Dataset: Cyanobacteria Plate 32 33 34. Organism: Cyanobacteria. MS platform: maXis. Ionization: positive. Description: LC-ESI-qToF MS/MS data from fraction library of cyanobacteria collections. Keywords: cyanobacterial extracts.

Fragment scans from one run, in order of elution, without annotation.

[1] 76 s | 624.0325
```
(99.9916, 28)
(204.9724, 27)
(246.9224, 28)
(289.9421, 24)
(329.9580, 29)
(331.9517, 46)
(351.9586, 43)
(352.9437, 27)
(353.9558, 31)
(393.9665, 59)
(413.9752, 79)
(414.9641, 22)
(415.9716, 60)
(455.9832, 100)
(457.9810, 22)
(475.9962, 70)
(477.9901, 68)
(540.0056, 142)
(558.0158, 54)
(559.0173, 28)
(622.0284, 1000)
(624.0309, 30)
```

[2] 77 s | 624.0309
```
(125.9919, 20)
(204.9684, 22)
(269.9357, 25)
(290.9247, 23)
(331.9520, 25)
(333.9543, 21)
(351.9575, 45)
(373.9622, 22)
(393.9693, 49)
(395.9659, 26)
(413.9764, 32)
(415.9716, 42)
(455.9862, 42)
(457.9829, 26)
(475.9929, 70)
(477.9872, 40)
(540.0031, 151)
(558.0161, 63)
(622.0295, 1000)
(622.1177, 23)
```

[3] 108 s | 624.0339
```
(269.9368, 35)
(274.9301, 20)
(287.9517, 22)
(289.9421, 27)
(311.9484, 22)
(329.9562, 26)
(331.9534, 33)
(351.9578, 44)
(393.9724, 56)
(413.9770, 29)
(415.9709, 33)
(455.9813, 70)
(475.9944, 58)
(477.9870, 95)
(478.9933, 26)
(540.0048, 134)
(541.0043, 22)
(558.0196, 64)
(622.0276, 1000)
(624.0331, 37)
```

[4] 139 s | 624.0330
```
(125.9903, 31)
(269.9398, 29)
(290.9294, 22)
(349.9617, 24)
(351.9595, 27)
(373.9624, 29)
(393.9698, 78)
(413.9755, 61)
(415.9701, 34)
(455.9911, 37)
(456.9894, 22)
(457.9788, 26)
(475.9955, 69)
(477.9908, 51)
(540.0047, 120)
(541.0112, 23)
(558.0168, 50)
(622.0296, 1000)
(624.0339, 28)
```

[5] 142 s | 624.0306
```
(267.9402, 30)
(269.9360, 37)
(289.9408, 31)
(290.9273, 38)
(291.9380, 36)
(309.9518, 31)
(331.9549, 46)
(332.9342, 22)
(351.9558, 52)
(353.9484, 21)
(391.9709, 21)
(393.9696, 64)
(413.9757, 74)
(414.9592, 21)
(415.9719, 24)
(455.9853, 38)
(475.9926, 74)
(477.9909, 65)
(540.0085, 119)
(558.0196, 72)
(622.0296, 1000)
(624.0330, 38)
```

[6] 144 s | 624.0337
```
(125.9930, 25)
(245.9370, 26)
(269.9351, 45)
(287.9529, 35)
(289.9440, 26)
(292.9195, 26)
(309.9508, 25)
(311.9464, 25)
(331.9467, 27)
(333.9495, 25)
(393.9693, 62)
(413.9774, 40)
(415.9748, 25)
(455.9826, 55)
(457.9861, 29)
(475.9910, 45)
(477.9882, 68)
(540.0082, 127)
(541.0034, 39)
(558.0126, 82)
(622.0277, 1000)
(624.0288, 33)
```

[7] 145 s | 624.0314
```
(245.9340, 26)
(269.9355, 30)
(274.9292, 23)
(289.9437, 47)
(311.9489, 29)
(331.9549, 31)
(351.9628, 47)
(354.9441, 23)
(371.9731, 27)
(393.9689, 52)
(411.9858, 24)
(413.9774, 29)
(415.9706, 25)
(416.9564, 24)
(455.9886, 59)
(475.9922, 38)
(477.9870, 49)
(540.0036, 119)
(541.0019, 25)
(558.0159, 102)
(622.0276, 1000)
(624.0364, 30)
```

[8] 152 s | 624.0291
```
(247.9405, 27)
(269.9388, 28)
(289.9433, 37)
(290.9280, 34)
(291.9385, 23)
(309.9509, 28)
(331.9545, 76)
(351.9579, 59)
(352.9423, 21)
(353.9550, 22)
(373.9661, 32)
(393.9741, 77)
(413.9813, 45)
(415.9718, 52)
(455.9886, 50)
(475.9944, 52)
(477.9883, 71)
(540.0040, 109)
(541.0030, 27)
(558.0164, 47)
(622.0280, 1000)
(624.0362, 25)
```

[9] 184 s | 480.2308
```
(100.1126, 347)
(153.0090, 67)
(155.1004, 96)
(163.1100, 79)
(173.1048, 57)
(188.0537, 495)
(189.0528, 109)
(335.1243, 90)
(336.1253, 50)
(353.1293, 356)
(354.1349, 162)
(355.1385, 51)
(363.1151, 82)
(480.2316, 1000)
```

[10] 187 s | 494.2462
```
(114.1278, 794)
(115.1308, 128)
(119.0878, 62)
(125.0601, 39)
(153.0107, 107)
(160.1304, 57)
(188.0495, 90)
(320.1756, 38)
(364.2016, 57)
(424.2512, 50)
(494.2465, 1000)
```

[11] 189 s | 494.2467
```
(114.1283, 888)
(115.1318, 72)
(153.0103, 108)
(154.0143, 33)
(160.1336, 25)
(188.0529, 116)
(189.0544, 57)
(237.1113, 22)
(244.0641, 24)
(245.0740, 18)
(335.1226, 57)
(336.1254, 28)
(494.2482, 1000)
```

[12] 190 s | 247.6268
```
(114.1276, 354)
(131.0487, 47)
(153.0129, 117)
(160.1319, 574)
(161.1361, 60)
(168.9154, 71)
(173.0303, 96)
(186.0364, 191)
(186.9244, 71)
(188.0526, 1000)
(188.0968, 61)
(189.0560, 189)
(190.0480, 78)
(244.0625, 99)
(245.0685, 61)
```

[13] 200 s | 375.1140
```
(373.2542, 261)
(375.1131, 1000)
```

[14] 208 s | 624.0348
```
(267.9411, 24)
(269.9375, 20)
(289.9446, 39)
(290.9275, 37)
(291.9399, 23)
(331.9517, 31)
(350.9501, 21)
(373.9667, 21)
(391.9673, 21)
(393.9660, 58)
(413.9767, 44)
(415.9712, 35)
(455.9907, 38)
(457.9781, 26)
(475.9941, 52)
(477.9888, 35)
(519.9883, 27)
(540.0063, 114)
(558.0149, 70)
(559.0306, 25)
(622.0281, 1000)
(624.0284, 25)
```

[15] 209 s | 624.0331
```
(125.9876, 22)
(269.9354, 21)
(287.9439, 30)
(290.9295, 25)
(329.9535, 34)
(331.9547, 40)
(351.9597, 34)
(373.9640, 21)
(393.9695, 89)
(413.9787, 36)
(415.9705, 33)
(455.9842, 57)
(475.9927, 73)
(477.9887, 64)
(540.0071, 106)
(541.0120, 24)
(558.0167, 56)
(622.0281, 1000)
```

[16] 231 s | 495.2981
```
(172.0927, 33)
(223.0988, 36)
(235.0995, 312)
(236.1056, 28)
(237.1086, 34)
(241.1101, 55)
(251.1564, 34)
(253.1100, 359)
(254.1130, 86)
(255.1210, 30)
(259.1202, 46)
(267.1261, 232)
(271.1198, 274)
(272.1274, 28)
(285.1362, 560)
(286.1375, 73)
(289.1303, 94)
(303.1478, 288)
(304.1479, 89)
(463.2747, 42)
(493.2625, 42)
(495.2993, 1000)
```

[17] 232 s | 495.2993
```
(172.0967, 33)
(186.1128, 35)
(235.0995, 247)
(237.1126, 35)
(241.1125, 49)
(253.1112, 319)
(254.1153, 119)
(259.1184, 46)
(267.1261, 280)
(268.1176, 41)
(271.1196, 381)
(272.1244, 62)
(273.1386, 38)
(285.1368, 525)
(286.1388, 118)
(287.1437, 38)
(289.1298, 81)
(303.1478, 335)
(304.1499, 98)
(305.1508, 32)
(463.2748, 40)
(495.3004, 1000)
```

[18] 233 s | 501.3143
```
(273.1437, 1000)
(274.1459, 182)
(275.1463, 34)
(320.2217, 20)
(334.2407, 22)
(390.2614, 75)
(391.2714, 27)
(401.1442, 42)
(423.2183, 21)
```

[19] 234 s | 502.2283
```
(113.0402, 52)
(125.0554, 35)
(133.1038, 60)
(209.1207, 62)
(273.1438, 1000)
(274.1466, 214)
(275.1487, 59)
(320.2221, 47)
(352.1875, 39)
(390.2597, 119)
(401.1436, 104)
(406.2364, 62)
(422.2397, 35)
(423.2143, 34)
(502.2269, 469)
```

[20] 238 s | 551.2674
```
(158.1177, 190)
(162.0920, 48)
(186.1123, 1000)
(187.1163, 144)
(251.1637, 68)
(347.1956, 574)
(348.2040, 70)
```

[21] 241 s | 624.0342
```
(415.9752, 28)
(475.9946, 25)
(477.9930, 51)
(540.0083, 101)
(558.0144, 62)
(622.0291, 1000)
(624.0368, 34)
```

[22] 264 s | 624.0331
```
(125.9912, 27)
(245.9384, 25)
(289.9457, 24)
(331.9535, 48)
(333.9463, 20)
(351.9583, 37)
(352.9476, 31)
(353.9513, 23)
(375.9599, 26)
(393.9679, 67)
(413.9788, 99)
(415.9718, 55)
(455.9858, 55)
(457.9810, 27)
(475.9954, 50)
(477.9902, 64)
(540.0090, 111)
(541.0151, 32)
(558.0197, 42)
(558.1328, 29)
(622.0281, 1000)
```

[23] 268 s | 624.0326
```
(191.9601, 22)
(268.9224, 24)
(269.9361, 22)
(287.9438, 30)
(311.9418, 23)
(331.9572, 32)
(349.9594, 23)
(351.9599, 28)
(373.9620, 22)
(391.9803, 22)
(393.9694, 83)
(413.9764, 71)
(415.9751, 23)
(455.9850, 32)
(457.9772, 24)
(475.9946, 52)
(477.9856, 63)
(540.0034, 121)
(541.0067, 30)
(558.0143, 41)
(622.0297, 1000)
(624.0335, 50)
```

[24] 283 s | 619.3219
```
(248.9814, 154)
(250.9110, 158)
(265.9495, 146)
(267.9357, 211)
(272.9421, 136)
(287.9490, 182)
(289.9449, 201)
(291.9467, 139)
(329.9662, 115)
(331.9590, 196)
(333.9480, 128)
(373.9681, 148)
(391.9724, 127)
(393.9735, 395)
(413.9785, 196)
(435.9736, 122)
(455.9874, 282)
(457.9787, 163)
(475.9936, 366)
(477.9843, 324)
(540.0056, 1000)
(558.0206, 294)
```

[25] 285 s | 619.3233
```
(164.1016, 241)
(245.9346, 211)
(247.9318, 216)
(267.9400, 315)
(268.9167, 227)
(269.9393, 246)
(285.9509, 227)
(311.9513, 202)
(329.9543, 318)
(331.9516, 367)
(350.9966, 214)
(351.9567, 197)
(352.9419, 218)
(393.9690, 501)
(413.9741, 436)
(415.9693, 200)
(455.9880, 603)
(457.9797, 302)
(475.9919, 207)
(477.9888, 487)
(540.0072, 1000)
(558.0126, 315)
```

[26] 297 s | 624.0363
```
(204.9829, 26)
(291.9380, 29)
(292.9260, 23)
(331.9543, 45)
(349.9718, 25)
(351.9565, 28)
(352.9527, 21)
(373.9630, 25)
(391.9686, 26)
(393.9731, 42)
(411.9818, 21)
(413.9799, 20)
(415.9667, 28)
(455.9852, 59)
(475.9925, 27)
(477.9903, 44)
(540.0070, 124)
(558.0143, 36)
(622.0301, 1000)
```

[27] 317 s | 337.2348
```
(319.2204, 171)
(337.2346, 1000)
```

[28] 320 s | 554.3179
```
(244.1347, 32)
(263.1326, 47)
(281.1408, 93)
(282.1459, 82)
(295.1570, 54)
(299.1469, 39)
(300.1700, 30)
(301.1741, 1000)
(302.1775, 66)
(313.1736, 122)
(314.1701, 58)
(315.1720, 37)
(331.1782, 75)
(337.2381, 45)
(396.2296, 28)
(424.2189, 31)
(550.8443, 47)
(551.3589, 189)
(551.4417, 38)
(552.3677, 114)
(554.3177, 210)
```

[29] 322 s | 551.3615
```
(134.0942, 48)
(235.1001, 36)
(255.1663, 44)
(263.1307, 207)
(264.1350, 38)
(269.1387, 33)
(279.1933, 377)
(280.1961, 107)
(281.1423, 460)
(282.1452, 50)
(293.2093, 295)
(294.2106, 37)
(295.1573, 416)
(295.2048, 33)
(296.1610, 103)
(299.1540, 241)
(301.1786, 41)
(313.1690, 652)
(314.1700, 144)
(331.1781, 295)
(332.1846, 37)
(551.3611, 1000)
```

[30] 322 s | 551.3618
```
(104.9984, 28)
(263.1323, 259)
(264.1336, 80)
(269.1446, 70)
(279.1927, 444)
(280.1956, 125)
(281.1422, 347)
(281.1846, 23)
(282.1442, 86)
(283.1498, 30)
(285.1361, 21)
(293.2085, 129)
(294.2095, 48)
(295.1588, 351)
(296.1627, 78)
(299.1514, 226)
(300.1545, 35)
(313.1685, 645)
(314.1712, 130)
(331.1777, 405)
(332.1821, 67)
(551.3618, 1000)
```

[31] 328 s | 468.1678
```
(189.0994, 18)
(448.1785, 36)
(450.1614, 31)
(468.1666, 1000)
```

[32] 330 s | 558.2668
```
(177.0909, 194)
(206.0812, 46)
(217.0865, 102)
(301.1753, 107)
(302.1776, 100)
(331.1478, 61)
(332.1583, 52)
(558.2669, 1000)
```

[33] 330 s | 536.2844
```
(144.0577, 67)
(159.0814, 80)
(177.0904, 1000)
(178.0943, 135)
(279.1944, 72)
(342.1877, 54)
(534.2777, 70)
```

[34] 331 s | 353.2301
```
(99.0479, 50)
(121.0648, 148)
(139.0361, 81)
(165.0909, 183)
(195.0071, 49)
(206.1237, 61)
(227.1272, 583)
(232.1773, 60)
(233.1814, 68)
(263.1979, 623)
(264.2000, 175)
(287.1974, 105)
(304.1953, 68)
(305.2027, 56)
(319.2241, 446)
(320.2276, 253)
(321.1997, 434)
(321.2316, 131)
(322.2093, 58)
(335.2151, 54)
(337.2290, 58)
(353.2292, 1000)
```

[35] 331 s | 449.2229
```
(102.0911, 169)
(107.0835, 157)
(125.0608, 103)
(139.0589, 127)
(145.1000, 180)
(146.1089, 122)
(153.0528, 204)
(163.0759, 131)
(168.0775, 184)
(191.0681, 157)
(208.0748, 154)
(223.0964, 1000)
(224.0984, 168)
(225.1046, 109)
(299.1624, 177)
(300.1668, 130)
(315.1962, 122)
(316.1919, 152)
(347.1845, 139)
(405.6900, 127)
(406.1876, 169)
(449.2233, 391)
```

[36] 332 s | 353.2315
```
(121.0235, 49)
(121.0644, 155)
(139.0384, 51)
(165.0915, 131)
(188.0508, 39)
(205.1563, 72)
(227.1270, 691)
(231.1719, 46)
(247.1670, 57)
(263.1989, 771)
(264.2014, 162)
(275.2242, 48)
(281.2069, 87)
(282.2084, 38)
(287.1983, 96)
(303.1900, 100)
(304.1973, 65)
(319.2240, 717)
(320.2261, 101)
(321.2048, 340)
(322.2052, 37)
(353.2296, 1000)
```

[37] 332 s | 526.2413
```
(144.0610, 10)
(149.0935, 14)
(174.0529, 66)
(177.0907, 130)
(178.0957, 17)
(217.0839, 38)
(218.0815, 26)
(235.1016, 10)
(236.0999, 16)
(290.1040, 16)
(331.1518, 76)
(332.1512, 47)
(526.2413, 1000)
```

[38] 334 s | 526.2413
```
(159.0794, 7)
(174.0513, 99)
(175.0541, 6)
(177.0914, 182)
(178.0947, 45)
(179.0974, 25)
(217.0848, 75)
(218.0785, 32)
(219.0863, 8)
(235.0931, 11)
(236.0894, 9)
(331.1525, 130)
(332.1513, 27)
(333.1565, 8)
(526.2410, 1000)
```

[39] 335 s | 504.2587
```
(121.0634, 23)
(129.0675, 46)
(134.0753, 23)
(139.0740, 43)
(144.0566, 73)
(145.0612, 32)
(149.0967, 77)
(153.0548, 40)
(159.0795, 116)
(161.0912, 24)
(162.0694, 56)
(168.0780, 186)
(173.0933, 24)
(177.0912, 1000)
(178.0945, 159)
(197.0828, 25)
(205.1220, 25)
(219.0998, 27)
(223.0954, 33)
(249.1100, 25)
(347.1862, 90)
(379.2104, 121)
```

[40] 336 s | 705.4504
```
(116.9926, 61)
(117.9989, 84)
(135.0018, 43)
(161.0180, 126)
(283.1565, 47)
(313.1652, 54)
(371.1977, 50)
(373.9488, 96)
(375.2119, 1000)
(376.2153, 191)
```

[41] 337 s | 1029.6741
```
(95.0865, 112)
(155.0007, 389)
(173.0134, 228)
(191.0221, 97)
(209.0296, 86)
(271.0497, 96)
(311.1947, 98)
(319.1562, 377)
(320.1631, 99)
(321.1757, 134)
(337.1679, 649)
(338.1717, 142)
(339.1783, 149)
(353.1608, 94)
(355.1773, 206)
(369.1920, 164)
(375.2109, 72)
(387.2135, 133)
(435.2036, 108)
(699.4358, 1000)
(700.4395, 340)
(701.4411, 136)
```

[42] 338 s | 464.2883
```
(428.3070, 166)
(429.3188, 50)
(446.2917, 74)
(462.2725, 78)
(464.2887, 1000)
```

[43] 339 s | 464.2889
```
(127.1152, 51)
(428.3162, 125)
(429.3105, 67)
(462.2734, 150)
(464.2893, 1000)
```

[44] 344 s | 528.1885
```
(159.0382, 57)
(468.1696, 92)
(469.1700, 41)
(470.1687, 60)
(526.2399, 158)
(528.1890, 1000)
```

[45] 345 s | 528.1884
```
(151.0376, 28)
(157.0445, 30)
(159.0495, 45)
(160.0392, 60)
(177.0905, 29)
(189.0675, 44)
(204.0704, 45)
(205.1218, 129)
(245.1103, 54)
(345.1613, 46)
(448.1815, 41)
(468.1654, 149)
(469.1738, 40)
(470.1662, 135)
(471.1882, 32)
(526.2397, 356)
(528.1892, 1000)
```

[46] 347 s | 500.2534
```
(158.0724, 26)
(177.0900, 43)
(205.1223, 126)
(500.2539, 1000)
```

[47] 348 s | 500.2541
```
(147.0802, 11)
(172.0997, 12)
(205.1230, 24)
(330.1571, 11)
(359.1994, 10)
(482.2428, 12)
(483.2489, 16)
(500.2539, 1000)
```

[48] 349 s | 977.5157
```
(500.2540, 1000)
(501.2559, 319)
(502.2524, 256)
(503.2527, 91)
```

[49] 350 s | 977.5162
```
(500.2531, 1000)
(501.2561, 377)
(501.3313, 20)
(502.2509, 312)
(503.2498, 67)
(504.2493, 24)
```

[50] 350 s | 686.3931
```
(114.0913, 29)
(142.0863, 86)
(151.0369, 260)
(152.0395, 63)
(210.1471, 40)
(242.1371, 67)
(277.2107, 25)
(303.1917, 65)
(335.2158, 24)
(353.2304, 1000)
(354.2339, 348)
(355.2287, 54)
(482.3194, 94)
(483.3207, 28)
```

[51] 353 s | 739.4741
```
(151.0378, 85)
(277.2159, 21)
(303.1972, 32)
(351.0197, 40)
(353.2302, 610)
(354.2329, 69)
(407.2162, 91)
(408.1418, 36)
(408.2263, 37)
(409.2347, 1000)
(409.3304, 28)
(410.1458, 23)
(410.2377, 242)
(411.2426, 72)
```

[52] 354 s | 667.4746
```
(151.0370, 226)
(277.2114, 47)
(303.1928, 100)
(304.1914, 66)
(305.2106, 31)
(319.2273, 30)
(335.2233, 68)
(336.2208, 40)
(337.1053, 107)
(337.1706, 34)
(337.2350, 400)
(338.2375, 106)
(339.2405, 47)
(341.2090, 82)
(353.2291, 1000)
(354.2312, 287)
(355.2321, 40)
(409.2263, 70)
(445.2269, 30)
```

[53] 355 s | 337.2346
```
(337.1024, 273)
(337.2350, 1000)
```

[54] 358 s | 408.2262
```
(119.0843, 118)
(173.0214, 65)
(183.0560, 214)
(200.0825, 75)
(378.2168, 303)
(385.1857, 42)
(408.2267, 1000)
```

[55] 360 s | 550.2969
```
(144.0554, 48)
(159.0790, 112)
(162.0660, 52)
(177.0906, 1000)
(178.0949, 106)
(179.1002, 36)
```

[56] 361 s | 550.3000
```
(116.0515, 45)
(129.0692, 65)
(144.0531, 55)
(145.0611, 51)
(146.0713, 44)
(159.0830, 108)
(177.0912, 1000)
(178.0943, 211)
(178.1351, 64)
(179.1002, 51)
```

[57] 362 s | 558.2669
```
(177.0893, 68)
(192.0665, 80)
(205.1201, 277)
(206.1220, 76)
(217.0774, 43)
(245.1199, 87)
(264.1332, 38)
(336.1470, 89)
(345.1679, 71)
(458.2057, 34)
(558.2663, 1000)
```

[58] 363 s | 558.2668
```
(146.1060, 27)
(192.0620, 75)
(193.0684, 28)
(205.1218, 204)
(206.1261, 47)
(230.0910, 22)
(236.0854, 34)
(245.1129, 72)
(336.1418, 48)
(337.1478, 18)
(345.1663, 77)
(458.2157, 53)
(558.2667, 1000)
```

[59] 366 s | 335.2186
```
(303.1938, 56)
(335.2189, 1000)
```

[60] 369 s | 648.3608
```
(171.0386, 31)
(196.1368, 70)
(197.1348, 47)
(218.1146, 121)
(235.1398, 32)
(244.1327, 68)
(335.2185, 130)
(336.2248, 61)
(337.1051, 56)
(387.2243, 213)
(405.2354, 81)
(415.2470, 60)
(535.2777, 77)
(648.3613, 1000)
```

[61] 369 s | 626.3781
```
(166.0864, 50)
(181.1107, 31)
(196.1335, 1000)
(197.1358, 118)
(198.1385, 47)
(244.1343, 30)
(245.1302, 29)
(319.2208, 48)
(431.2495, 63)
(622.0242, 31)
(623.0308, 133)
(624.0296, 87)
(626.3700, 51)
```

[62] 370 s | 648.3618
```
(168.1414, 14)
(196.1355, 35)
(197.1351, 18)
(202.0826, 20)
(216.1387, 19)
(217.1319, 15)
(218.1152, 50)
(235.1436, 18)
(244.1330, 39)
(265.1875, 15)
(266.1160, 13)
(284.1237, 24)
(305.1825, 15)
(350.1318, 17)
(387.2254, 176)
(388.2281, 45)
(405.2368, 38)
(406.2359, 23)
(535.2786, 88)
(536.2767, 38)
(537.2818, 15)
(648.3617, 1000)
```

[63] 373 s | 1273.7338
```
(648.3628, 1000)
(649.3657, 531)
(649.4413, 36)
(650.3735, 102)
```
